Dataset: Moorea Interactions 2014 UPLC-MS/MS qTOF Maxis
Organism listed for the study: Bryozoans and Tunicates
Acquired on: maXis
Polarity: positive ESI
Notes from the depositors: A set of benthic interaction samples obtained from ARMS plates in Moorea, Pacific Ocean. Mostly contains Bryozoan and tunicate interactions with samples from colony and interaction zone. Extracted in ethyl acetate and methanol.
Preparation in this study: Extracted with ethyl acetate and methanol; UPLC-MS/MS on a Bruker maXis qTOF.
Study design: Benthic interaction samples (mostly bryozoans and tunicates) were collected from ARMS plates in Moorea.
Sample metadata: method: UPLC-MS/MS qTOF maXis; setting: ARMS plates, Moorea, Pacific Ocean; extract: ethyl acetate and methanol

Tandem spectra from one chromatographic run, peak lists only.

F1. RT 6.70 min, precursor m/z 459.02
#m/z | intensidade
459.09 | 425
459.02 | 999
458.94 | 245
437.85 | 239
432.90 | 209
413.03 | 269
373.60 | 311
346.89 | 221
331.90 | 281
323.72 | 251
309.00 | 215
291.90 | 257
280.11 | 257
278.99 | 215
277.89 | 353
256.84 | 227
243.88 | 209
243.46 | 275
226.00 | 209
183.95 | 485
173.96 | 311
160.87 | 317
159.95 | 329
157.00 | 245
125.10 | 203
124.04 | 203
123.03 | 209
100.01 | 233

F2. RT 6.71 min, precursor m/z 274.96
#m/z | intensidade
269.74 | 655
252.79 | 803
251.94 | 999
234.96 | 868
234.79 | 852
232.80 | 835
232.78 | 606
228.82 | 803
217.03 | 606
216.79 | 769
214.91 | 934
213.50 | 671
210.83 | 753
209.81 | 753
201.79 | 835
199.81 | 704
190.83 | 655
186.90 | 622
172.83 | 606
170.80 | 819
167.97 | 606
164.87 | 639
157.43 | 753
154.84 | 639
138.43 | 852
136.84 | 671
136.36 | 688
129.38 | 721

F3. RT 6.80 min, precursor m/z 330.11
#m/z | intensidade
310.62 | 342
300.70 | 423
286.76 | 342
284.80 | 396
273.74 | 486
270.10 | 351
269.74 | 342
260.63 | 513
240.11 | 999
240.04 | 459
232.75 | 432
217.97 | 423
203.83 | 396
203.74 | 315
189.38 | 396
188.91 | 360
173.96 | 378
168.81 | 387
158.00 | 486
157.39 | 468
156.98 | 360
148.96 | 414
145.99 | 504
134.85 | 333
126.92 | 432
110.17 | 414
91.00 | 846
67.74 | 315

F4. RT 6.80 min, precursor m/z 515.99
#m/z | intensidade
513.98 | 84
496.05 | 84
463.11 | 104
459.97 | 345
458.97 | 999
457.97 | 261
456.95 | 716
414.95 | 90
408.57 | 118
392.00 | 112
368.94 | 110
364.05 | 110
350.97 | 78
342.06 | 104
339.03 | 80
285.68 | 96
278.46 | 90
263.30 | 110
248.94 | 84
242.05 | 90
235.99 | 78
228.08 | 98
156.91 | 90
154.90 | 80
146.89 | 80
104.04 | 460
97.00 | 102
53.38 | 94

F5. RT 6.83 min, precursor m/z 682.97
#m/z | intensidade
682.97 | 999
655.88 | 147
638.87 | 212
604.84 | 181
597.00 | 144
593.79 | 140
545.14 | 168
544.82 | 157
523.77 | 137
518.85 | 168
502.93 | 137
479.06 | 133
477.90 | 144
448.95 | 195
408.04 | 154
406.99 | 144
405.06 | 144
390.07 | 147
375.99 | 168
368.99 | 171
318.94 | 144
318.08 | 133
275.01 | 154
222.94 | 164
191.95 | 140
183.95 | 137
139.02 | 181
135.97 | 175

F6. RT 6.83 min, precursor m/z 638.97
#m/z | intensidade
638.97 | 999
638.82 | 107
635.00 | 112
564.86 | 104
552.85 | 146
504.89 | 112
494.10 | 107
467.85 | 117
464.36 | 119
456.95 | 112
374.37 | 119
366.86 | 109
364.94 | 109
358.97 | 117
357.97 | 126
319.02 | 126
316.78 | 107
309.00 | 102
292.70 | 117
289.82 | 107
278.96 | 117
262.94 | 107
226.80 | 114
185.00 | 174
183.95 | 230
175.03 | 134
161.23 | 126
118.07 | 112

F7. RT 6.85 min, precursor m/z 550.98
#m/z | intensidade
550.98 | 999
548.94 | 112
533.89 | 117
503.96 | 168
502.90 | 107
478.92 | 117
477.58 | 107
466.02 | 117
462.95 | 107
460.96 | 262
436.87 | 109
419.73 | 126
408.06 | 134
368.07 | 126
367.07 | 160
362.86 | 117
342.07 | 143
311.04 | 129
292.96 | 117
261.96 | 112
237.00 | 124
235.99 | 229
222.95 | 105
219.97 | 112
183.95 | 311
170.01 | 122
117.01 | 107
66.41 | 119

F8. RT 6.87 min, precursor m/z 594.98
#m/z | intensidade
594.98 | 999
592.89 | 135
585.35 | 117
550.91 | 80
532.95 | 98
529.35 | 109
491.95 | 83
473.99 | 96
459.90 | 81
372.37 | 87
355.10 | 85
355.08 | 98
354.35 | 83
328.84 | 80
327.96 | 87
320.99 | 139
295.80 | 85
273.99 | 105
262.97 | 78
239.81 | 83
220.94 | 98
198.84 | 81
154.91 | 80
134.00 | 81
124.03 | 83
120.95 | 85
97.38 | 80
56.85 | 113

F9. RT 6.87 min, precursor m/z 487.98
#m/z | intensidade
488.04 | 543
448.78 | 412
444.97 | 999
439.80 | 412
427.04 | 368
418.90 | 675
377.02 | 473
364.90 | 570
345.52 | 394
338.59 | 386
337.67 | 429
337.38 | 447
318.57 | 386
308.23 | 394
298.10 | 368
295.03 | 350
292.08 | 421
284.11 | 368
260.97 | 359
251.97 | 350
241.98 | 447
240.76 | 412
212.99 | 456
204.45 | 386
191.95 | 403
176.87 | 613
167.92 | 394
123.34 | 482

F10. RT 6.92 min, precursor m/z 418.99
#m/z | intensidade
419.00 | 999
418.90 | 118
348.05 | 155
342.97 | 126
331.66 | 166
326.93 | 123
324.97 | 149
322.87 | 144
311.82 | 138
307.98 | 118
283.49 | 149
263.47 | 121
262.72 | 126
249.98 | 129
246.97 | 123
243.45 | 118
228.05 | 178
226.98 | 126
216.83 | 126
212.95 | 135
183.95 | 144
179.91 | 118
163.84 | 132
138.44 | 146
128.89 | 115
126.95 | 123
126.32 | 123
116.91 | 135

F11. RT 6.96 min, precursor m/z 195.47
#m/z | intensidade
193.92 | 644
180.35 | 440
177.47 | 204
174.99 | 440
174.86 | 440
172.49 | 559
167.98 | 559
165.95 | 408
164.97 | 634
164.87 | 473
157.95 | 398
156.86 | 999
155.98 | 601
154.90 | 419
147.96 | 408
146.98 | 398
142.84 | 516
138.86 | 333
135.96 | 354
132.01 | 333
101.91 | 505
98.91 | 419

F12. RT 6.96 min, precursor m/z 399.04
#m/z | intensidade
399.04 | 999
362.64 | 159
359.91 | 146
340.95 | 140
340.15 | 131
336.99 | 159
332.86 | 131
331.47 | 180
328.98 | 131
310.98 | 131
307.90 | 140
258.01 | 140
252.50 | 159
244.89 | 137
222.05 | 174
215.90 | 152
215.53 | 162
205.92 | 143
201.97 | 146
184.90 | 134
179.98 | 165
154.91 | 159
145.87 | 131
144.98 | 137
129.43 | 137
112.98 | 159
61.39 | 134
58.27 | 180

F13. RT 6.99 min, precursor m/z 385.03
#m/z | intensidade
385.03 | 862
341.09 | 460
340.95 | 999
334.52 | 431
302.98 | 431
275.93 | 500
266.99 | 450
236.73 | 500
225.03 | 460
218.90 | 441
199.32 | 450
198.84 | 490
193.99 | 558
193.90 | 598
183.98 | 450
183.95 | 490
181.97 | 441
166.99 | 431
157.84 | 500
136.76 | 431
135.02 | 460
121.11 | 558
121.03 | 480
109.00 | 441
99.01 | 450
94.80 | 490
69.25 | 441
54.64 | 480

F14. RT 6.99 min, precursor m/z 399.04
#m/z | intensidade
399.21 | 210
399.04 | 999
384.13 | 210
358.16 | 189
345.96 | 201
342.21 | 185
340.95 | 294
340.02 | 185
323.84 | 201
322.26 | 222
314.75 | 197
286.94 | 214
283.99 | 172
268.77 | 210
254.90 | 243
227.83 | 180
208.87 | 214
199.91 | 185
198.88 | 235
159.43 | 214
151.05 | 222
146.86 | 235
146.46 | 185
140.48 | 231
138.44 | 281
136.84 | 189
110.90 | 176
69.26 | 189

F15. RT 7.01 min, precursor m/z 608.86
#m/z | intensidade
608.86 | 999
606.84 | 240
606.12 | 280
605.01 | 263
590.86 | 331
559.87 | 251
528.97 | 268
519.92 | 240
508.98 | 303
474.93 | 274
456.86 | 285
432.89 | 263
427.85 | 280
388.97 | 291
355.92 | 263
336.88 | 394
335.97 | 314
331.93 | 280
294.98 | 285
293.97 | 263
293.94 | 245
292.97 | 605
249.94 | 354
247.05 | 308
232.88 | 257
183.95 | 285
144.97 | 240
123.04 | 297

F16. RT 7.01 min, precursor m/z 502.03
#m/z | intensidade
502.03 | 490
499.94 | 120
451.14 | 97
430.55 | 103
416.91 | 107
398.92 | 114
396.91 | 112
390.92 | 105
390.10 | 127
380.92 | 97
378.90 | 97
324.96 | 127
313.00 | 110
309.96 | 101
250.79 | 110
238.90 | 120
235.99 | 103
234.97 | 174
221.78 | 133
218.94 | 107
201.07 | 163
200.07 | 999
180.41 | 127
180.13 | 105
150.04 | 95
148.93 | 140
85.69 | 103
46.32 | 127

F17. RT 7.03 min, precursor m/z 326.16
#m/z | intensidade
326.16 | 999
298.12 | 110
286.73 | 79
285.79 | 93
269.84 | 101
260.71 | 123
256.10 | 88
256.08 | 77
253.84 | 71
252.59 | 79
246.69 | 99
240.94 | 88
216.87 | 84
213.85 | 90
210.82 | 68
198.00 | 123
187.10 | 84
186.10 | 536
184.09 | 130
180.86 | 66
180.79 | 88
163.87 | 106
158.08 | 101
121.02 | 123
105.00 | 88
75.32 | 86
63.10 | 71
55.91 | 139

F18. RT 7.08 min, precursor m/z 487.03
#m/z | intensidade
487.03 | 999
484.37 | 81
475.68 | 79
466.91 | 81
445.98 | 96
443.94 | 73
437.89 | 90
430.78 | 73
428.77 | 75
414.00 | 86
401.03 | 79
400.90 | 82
394.56 | 79
374.93 | 71
368.75 | 77
332.73 | 97
318.56 | 99
316.97 | 71
314.02 | 112
312.94 | 96
287.86 | 71
284.80 | 97
282.08 | 81
209.98 | 71
178.00 | 86
164.98 | 114
144.23 | 84
110.03 | 75

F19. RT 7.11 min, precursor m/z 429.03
#m/z | intensidade
429.03 | 999
428.98 | 220
402.04 | 179
386.03 | 190
360.95 | 171
324.98 | 167
324.11 | 167
312.09 | 311
311.08 | 650
309.98 | 194
304.68 | 167
287.00 | 152
257.64 | 175
256.08 | 182
253.58 | 194
248.47 | 156
237.84 | 179
226.01 | 175
205.05 | 175
193.00 | 160
180.98 | 156
155.93 | 232
150.98 | 190
147.44 | 175
126.01 | 175
113.97 | 160
60.03 | 167
52.25 | 201

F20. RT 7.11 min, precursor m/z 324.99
#m/z | intensidade
281.70 | 872
272.89 | 605
258.72 | 633
253.42 | 506
252.80 | 394
244.74 | 492
232.78 | 535
226.76 | 577
224.76 | 759
200.91 | 647
195.16 | 394
191.89 | 647
186.10 | 605
178.92 | 562
172.89 | 450
171.98 | 718
168.93 | 380
158.94 | 816
158.09 | 591
157.43 | 999
136.84 | 689
135.97 | 732
123.03 | 732
121.02 | 450
119.01 | 492
109.03 | 562
95.02 | 759
52.38 | 562

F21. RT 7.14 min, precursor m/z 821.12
#m/z | intensidade
821.33 | 91
821.11 | 156
821.02 | 76
818.90 | 74
815.94 | 83
780.06 | 91
755.88 | 83
725.89 | 76
718.99 | 82
711.42 | 111
651.92 | 95
563.87 | 74
524.84 | 85
443.00 | 76
432.10 | 89
377.96 | 74
372.87 | 83
360.99 | 74
184.96 | 113
183.95 | 999
167.96 | 72
163.00 | 72
162.71 | 78
146.88 | 96
134.96 | 93
104.05 | 102
88.49 | 89
74.41 | 96

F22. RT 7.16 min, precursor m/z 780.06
#m/z | intensidade
780.06 | 145
775.98 | 62
540.90 | 66
527.97 | 61
526.80 | 58
438.92 | 85
408.11 | 85
407.04 | 116
405.98 | 76
391.06 | 61
375.99 | 59
349.91 | 58
293.08 | 63
264.84 | 76
240.94 | 65
197.97 | 61
195.95 | 141
184.95 | 147
183.95 | 999
163.78 | 62
153.94 | 58
150.85 | 72
146.89 | 61
123.04 | 59
104.04 | 63
97.63 | 62
92.95 | 80
59.94 | 69

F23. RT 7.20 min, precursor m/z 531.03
#m/z | intensidade
531.03 | 999
501.01 | 240
490.98 | 254
490.93 | 393
473.97 | 347
472.94 | 213
464.17 | 227
459.74 | 213
430.97 | 227
395.01 | 227
369.08 | 264
292.98 | 204
269.48 | 204
256.09 | 652
251.98 | 250
249.00 | 264
233.81 | 208
229.09 | 208
228.08 | 546
225.85 | 222
221.88 | 250
219.03 | 222
182.82 | 254
173.97 | 278
160.95 | 204
149.95 | 245
119.37 | 273
84.20 | 250

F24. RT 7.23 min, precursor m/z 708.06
#m/z | intensidade
708.16 | 166
708.06 | 810
705.97 | 135
705.05 | 100
704.92 | 97
691.12 | 118
666.84 | 133
569.11 | 107
550.35 | 97
449.39 | 110
395.07 | 112
388.06 | 112
385.08 | 95
376.06 | 125
376.00 | 115
356.36 | 133
352.94 | 100
343.96 | 95
335.96 | 105
220.79 | 123
192.95 | 115
186.94 | 115
184.95 | 130
183.95 | 999
161.63 | 118
143.97 | 107
139.15 | 105
57.31 | 153

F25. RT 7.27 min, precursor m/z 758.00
#m/z | intensidade
758.01 | 106
754.03 | 63
715.99 | 82
715.06 | 69
715.00 | 96
696.01 | 65
628.34 | 75
624.79 | 65
622.67 | 70
577.17 | 90
470.02 | 63
460.91 | 96
456.96 | 62
420.01 | 63
375.99 | 110
375.36 | 69
294.02 | 65
293.09 | 66
217.01 | 63
184.95 | 76
183.95 | 999
168.09 | 66
163.90 | 141
141.07 | 87
71.96 | 62
68.92 | 76
59.53 | 66
45.53 | 61

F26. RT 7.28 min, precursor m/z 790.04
#m/z | intensidade
790.03 | 158
788.08 | 96
788.02 | 130
740.73 | 109
731.01 | 179
730.01 | 130
729.00 | 162
587.18 | 83
585.18 | 100
502.48 | 83
470.03 | 89
436.94 | 89
432.94 | 94
417.03 | 115
408.05 | 100
381.07 | 83
361.99 | 115
346.88 | 115
311.04 | 102
251.01 | 92
184.99 | 81
184.95 | 175
183.95 | 999
183.87 | 81
124.93 | 104
115.06 | 85
103.56 | 92
89.00 | 100

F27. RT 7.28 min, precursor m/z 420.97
#m/z | intensidade
359.00 | 483
355.03 | 483
354.91 | 451
344.11 | 451
340.90 | 483
318.99 | 440
316.96 | 462
286.94 | 559
257.86 | 473
249.97 | 999
247.65 | 473
220.88 | 473
203.01 | 559
199.94 | 440
196.83 | 537
195.27 | 451
190.98 | 548
183.95 | 440
179.99 | 440
178.00 | 623
173.95 | 473
153.94 | 580
152.95 | 494
149.95 | 462
147.02 | 795
99.51 | 473
70.57 | 580
65.32 | 483

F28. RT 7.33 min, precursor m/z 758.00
#m/z | intensidade
757.99 | 113
714.99 | 153
618.19 | 87
576.19 | 74
575.14 | 91
549.12 | 69
543.49 | 74
543.42 | 66
486.79 | 71
478.04 | 94
475.69 | 77
388.98 | 79
375.99 | 77
358.11 | 76
349.03 | 82
344.28 | 98
304.96 | 69
247.10 | 69
226.66 | 72
221.03 | 96
214.96 | 69
184.95 | 151
183.95 | 999
165.97 | 84
163.90 | 151
136.96 | 79
132.07 | 74
57.43 | 79

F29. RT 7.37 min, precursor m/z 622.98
#m/z | intensidade
622.98 | 999
622.82 | 391
620.01 | 176
605.84 | 260
604.83 | 571
602.93 | 176
567.77 | 179
560.83 | 165
544.84 | 311
486.97 | 212
485.97 | 216
437.72 | 176
433.88 | 179
385.73 | 168
364.02 | 238
307.01 | 165
299.98 | 241
292.97 | 176
292.94 | 194
265.06 | 172
263.01 | 205
259.02 | 260
230.02 | 198
189.03 | 172
165.01 | 165
149.02 | 176
125.97 | 168
74.86 | 165

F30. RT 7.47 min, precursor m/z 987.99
#m/z | intensidade
845.04 | 56
624.03 | 54
623.98 | 59
622.98 | 177
622.87 | 53
620.96 | 103
592.16 | 57
568.85 | 53
554.49 | 62
509.97 | 57
449.46 | 51
418.01 | 54
392.95 | 59
389.99 | 70
388.98 | 317
388.55 | 71
388.13 | 79
387.98 | 999
387.85 | 63
377.03 | 54
375.99 | 54
360.49 | 63
346.96 | 65
302.01 | 51
269.80 | 73
242.36 | 97
202.25 | 79
170.56 | 67

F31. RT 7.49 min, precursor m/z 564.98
#m/z | intensidade
564.98 | 999
562.98 | 137
562.85 | 124
552.92 | 93
548.01 | 85
546.99 | 143
527.92 | 95
507.03 | 85
503.88 | 85
478.05 | 95
470.92 | 103
412.03 | 83
401.50 | 87
388.00 | 83
373.01 | 83
360.95 | 147
346.96 | 101
341.96 | 105
340.95 | 149
307.00 | 93
292.97 | 83
286.48 | 99
285.10 | 93
284.15 | 103
235.96 | 116
226.80 | 89
220.78 | 89
135.03 | 99

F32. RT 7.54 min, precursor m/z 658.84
#m/z | intensidade
658.84 | 855
561.01 | 545
534.19 | 416
501.03 | 348
488.95 | 371
452.68 | 356
432.55 | 363
411.45 | 356
405.93 | 386
360.91 | 371
353.00 | 500
330.00 | 469
328.96 | 424
322.97 | 560
312.45 | 401
267.94 | 961
264.08 | 356
234.99 | 363
234.61 | 356
224.95 | 409
186.72 | 363
183.95 | 999
176.97 | 424
156.99 | 356
155.00 | 401
149.00 | 340
146.98 | 613
133.00 | 492

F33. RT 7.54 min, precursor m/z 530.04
#m/z | intensidade
530.04 | 543
529.96 | 110
527.99 | 110
493.73 | 107
470.87 | 112
452.91 | 127
446.91 | 152
417.98 | 112
412.49 | 107
381.00 | 137
356.94 | 142
332.93 | 145
329.95 | 117
302.92 | 115
294.82 | 105
291.04 | 122
289.93 | 117
264.93 | 189
232.99 | 130
229.08 | 117
228.08 | 999
201.00 | 182
200.18 | 127
181.96 | 115
142.87 | 120
132.98 | 115
109.03 | 152
66.15 | 142

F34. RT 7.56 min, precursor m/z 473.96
#m/z | intensidade
473.96 | 999
413.98 | 788
407.58 | 278
368.90 | 272
361.91 | 383
352.61 | 283
342.96 | 255
326.68 | 344
322.25 | 328
308.40 | 300
303.95 | 266
302.93 | 255
301.93 | 555
237.98 | 733
225.08 | 305
202.99 | 400
201.98 | 955
182.94 | 272
175.00 | 305
174.01 | 394
173.97 | 289
164.97 | 261
143.26 | 272
129.47 | 266
124.03 | 261
115.98 | 311
90.52 | 300
84.37 | 289

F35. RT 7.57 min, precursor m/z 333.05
#m/z | intensidade
305.01 | 85
266.98 | 116
242.95 | 95
240.95 | 75
236.95 | 82
235.96 | 88
235.45 | 163
229.95 | 69
228.99 | 98
228.96 | 79
224.00 | 130
223.98 | 999
220.94 | 86
218.93 | 73
203.97 | 70
194.96 | 118
182.44 | 91
178.97 | 78
178.92 | 75
178.00 | 104
174.83 | 69
152.00 | 116
143.99 | 72
137.00 | 67
123.04 | 73
121.69 | 82
104.51 | 75
47.61 | 73

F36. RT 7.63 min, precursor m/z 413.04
#m/z | intensidade
413.04 | 999
378.82 | 191
330.98 | 450
313.89 | 179
310.00 | 179
302.04 | 183
295.99 | 195
295.01 | 231
273.40 | 203
264.09 | 302
236.97 | 215
200.88 | 211
195.84 | 191
185.02 | 195
183.96 | 195
183.90 | 203
170.96 | 231
167.89 | 199
166.96 | 179
157.43 | 195
154.84 | 207
152.95 | 279
145.00 | 211
143.00 | 179
138.43 | 203
112.04 | 183
104.06 | 179
95.02 | 179

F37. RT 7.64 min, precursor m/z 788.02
#m/z | intensidade
788.01 | 304
769.18 | 126
730.00 | 170
728.99 | 275
586.13 | 131
545.90 | 123
526.01 | 123
521.90 | 134
518.92 | 131
498.99 | 123
488.96 | 134
486.95 | 212
480.96 | 126
475.11 | 123
408.03 | 202
407.05 | 404
383.07 | 144
335.02 | 136
332.94 | 126
331.04 | 129
184.95 | 178
183.95 | 999
167.97 | 142
162.85 | 134
151.22 | 155
133.65 | 123
121.99 | 142
86.87 | 134

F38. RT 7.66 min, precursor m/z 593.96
#m/z | intensidade
593.95 | 462
593.88 | 999
591.98 | 345
590.97 | 386
535.98 | 345
534.98 | 351
533.98 | 386
532.94 | 379
532.89 | 751
512.01 | 420
502.93 | 407
469.87 | 351
430.01 | 345
400.87 | 386
399.96 | 331
363.97 | 331
361.97 | 407
340.95 | 372
339.98 | 407
336.99 | 345
334.99 | 806
317.01 | 372
307.99 | 365
262.83 | 338
251.01 | 358
247.99 | 324
180.43 | 345
168.99 | 407

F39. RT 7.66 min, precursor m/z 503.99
#m/z | intensidade
503.99 | 688
502.01 | 584
501.03 | 952
459.83 | 434
446.98 | 999
444.72 | 462
444.03 | 726
387.98 | 424
372.99 | 500
331.03 | 509
308.99 | 434
302.98 | 415
302.69 | 547
300.68 | 481
296.38 | 594
258.95 | 462
242.78 | 415
235.97 | 923
222.84 | 462
205.98 | 434
197.01 | 415
177.43 | 490
168.95 | 434
146.98 | 500
134.99 | 415
134.96 | 481
104.04 | 434
68.87 | 415

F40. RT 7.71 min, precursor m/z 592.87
#m/z | intensidade
593.07 | 276
592.99 | 423
592.87 | 999
592.79 | 306
590.97 | 319
589.96 | 362
589.83 | 362
589.16 | 282
589.00 | 331
562.84 | 331
530.99 | 380
513.01 | 423
512.01 | 386
482.30 | 313
472.96 | 300
470.49 | 276
464.04 | 282
442.95 | 294
415.07 | 288
339.99 | 276
335.01 | 319
334.98 | 502
334.94 | 300
330.03 | 319
309.95 | 300
282.82 | 288
255.47 | 306
223.95 | 331

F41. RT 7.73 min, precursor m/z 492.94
#m/z | intensidade
493.00 | 555
492.94 | 531
490.03 | 396
432.96 | 888
422.94 | 674
380.89 | 357
379.03 | 357
342.96 | 404
312.99 | 365
307.96 | 468
258.95 | 389
248.95 | 436
240.98 | 428
225.92 | 357
224.93 | 380
224.77 | 380
222.95 | 396
219.99 | 650
203.20 | 373
202.99 | 460
184.95 | 357
182.95 | 420
178.95 | 523
168.02 | 412
166.96 | 999
138.98 | 896
93.01 | 460
45.07 | 380

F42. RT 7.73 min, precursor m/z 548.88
#m/z | intensidade
548.96 | 101
548.88 | 999
546.95 | 74
545.16 | 101
532.89 | 168
520.91 | 131
504.92 | 85
476.89 | 87
475.90 | 74
466.27 | 80
448.05 | 77
437.89 | 83
434.92 | 90
410.90 | 79
395.52 | 80
391.98 | 87
383.52 | 80
380.98 | 71
368.93 | 83
334.99 | 116
320.91 | 74
288.73 | 83
253.48 | 82
239.88 | 75
234.97 | 96
211.85 | 74
116.98 | 72
107.58 | 82

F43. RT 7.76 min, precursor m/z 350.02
#m/z | intensidade
349.98 | 843
312.99 | 638
309.37 | 590
308.94 | 542
307.83 | 554
306.92 | 530
295.99 | 843
294.00 | 638
293.01 | 506
291.96 | 746
290.92 | 770
280.91 | 602
263.02 | 614
239.07 | 614
232.96 | 662
219.04 | 554
187.02 | 626
174.91 | 746
170.92 | 554
169.99 | 493
153.99 | 506
144.01 | 530
125.01 | 578
121.40 | 530
119.00 | 493
112.91 | 686
111.95 | 999
73.21 | 626

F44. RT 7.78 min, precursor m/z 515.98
#m/z | intensidade
515.98 | 999
465.03 | 369
456.00 | 442
420.85 | 309
415.07 | 309
410.91 | 335
403.93 | 396
384.00 | 322
361.95 | 369
343.95 | 704
335.01 | 302
330.99 | 329
297.49 | 342
271.75 | 335
265.96 | 295
260.93 | 442
260.51 | 309
220.01 | 382
219.01 | 309
204.98 | 355
195.00 | 309
184.95 | 335
183.97 | 322
174.99 | 329
163.96 | 302
135.03 | 342
130.92 | 329
89.20 | 335

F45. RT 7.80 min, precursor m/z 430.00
#m/z | intensidade
430.01 | 999
428.07 | 500
414.85 | 488
342.97 | 855
340.95 | 466
323.01 | 522
318.97 | 477
317.95 | 988
313.04 | 455
294.67 | 633
293.98 | 611
275.01 | 544
260.99 | 455
256.09 | 444
253.48 | 633
239.95 | 488
227.46 | 444
206.93 | 533
183.95 | 599
176.90 | 577
176.87 | 511
160.92 | 477
158.86 | 488
139.67 | 644
133.01 | 511
122.96 | 455
120.43 | 566
47.87 | 611

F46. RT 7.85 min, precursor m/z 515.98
#m/z | intensidade
516.03 | 136
515.98 | 999
513.08 | 109
513.00 | 195
500.03 | 111
458.91 | 116
456.99 | 183
456.00 | 257
447.04 | 111
439.99 | 111
405.94 | 136
403.97 | 109
403.93 | 237
342.96 | 168
314.01 | 106
266.96 | 178
265.99 | 111
265.96 | 372
250.96 | 136
248.96 | 121
247.96 | 728
234.92 | 168
201.99 | 200
195.42 | 116
193.00 | 136
183.59 | 128
182.90 | 113
58.23 | 141

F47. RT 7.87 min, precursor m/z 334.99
#m/z | intensidade
269.46 | 538
245.45 | 683
242.96 | 726
237.96 | 453
236.45 | 418
235.45 | 418
234.93 | 504
230.96 | 931
230.45 | 410
228.44 | 999
227.94 | 871
227.47 | 563
226.94 | 461
223.98 | 709
222.95 | 786
221.97 | 487
220.46 | 410
215.46 | 538
214.96 | 410
214.44 | 461
213.95 | 854
208.97 | 418
208.93 | 461
207.42 | 453
206.95 | 529
206.45 | 461
98.22 | 487
93.01 | 470

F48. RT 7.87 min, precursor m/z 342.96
#m/z | intensidade
342.96 | 999
326.96 | 324
326.87 | 376
325.95 | 598
316.66 | 316
307.90 | 316
298.96 | 333
282.95 | 324
266.26 | 316
256.93 | 418
228.93 | 384
210.96 | 350
210.93 | 307
204.93 | 341
200.89 | 435
196.92 | 444
194.94 | 324
192.92 | 376
181.00 | 461
178.92 | 367
170.92 | 401
119.01 | 384
118.94 | 512
111.91 | 435
109.02 | 307
105.00 | 435
95.02 | 410
64.40 | 461

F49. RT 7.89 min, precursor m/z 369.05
#m/z | intensidade
369.05 | 999
368.96 | 297
354.61 | 297
352.82 | 405
342.97 | 297
328.91 | 305
326.99 | 347
320.94 | 248
319.98 | 272
301.55 | 264
292.99 | 264
280.99 | 314
262.88 | 248
254.93 | 438
244.96 | 347
235.77 | 272
230.92 | 248
226.79 | 231
197.00 | 305
193.07 | 355
182.90 | 421
157.90 | 297
154.84 | 363
152.99 | 248
147.02 | 388
144.89 | 363
135.02 | 363
123.88 | 305

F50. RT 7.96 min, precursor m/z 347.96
#m/z | intensidade
347.97 | 259
345.99 | 233
334.93 | 560
310.20 | 233
303.07 | 270
297.87 | 233
293.01 | 217
281.02 | 238
268.01 | 217
242.93 | 248
237.95 | 227
235.96 | 291
222.96 | 227
220.03 | 602
219.02 | 999
216.87 | 227
203.00 | 222
196.89 | 217
191.35 | 259
179.02 | 233
178.95 | 222
172.98 | 222
171.92 | 264
167.95 | 243
156.99 | 227
123.00 | 222
119.01 | 238
113.17 | 248

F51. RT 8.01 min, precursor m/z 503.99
#m/z | intensidade
503.99 | 999
470.94 | 108
464.02 | 103
442.01 | 211
437.02 | 103
420.93 | 105
391.94 | 283
387.98 | 119
383.09 | 131
378.07 | 129
369.89 | 112
349.06 | 112
331.96 | 159
302.93 | 122
288.98 | 117
268.97 | 115
266.33 | 119
264.75 | 126
256.64 | 136
248.94 | 138
240.93 | 124
235.97 | 297
207.99 | 166
178.95 | 206
172.90 | 108
164.97 | 105
125.27 | 131
50.94 | 122
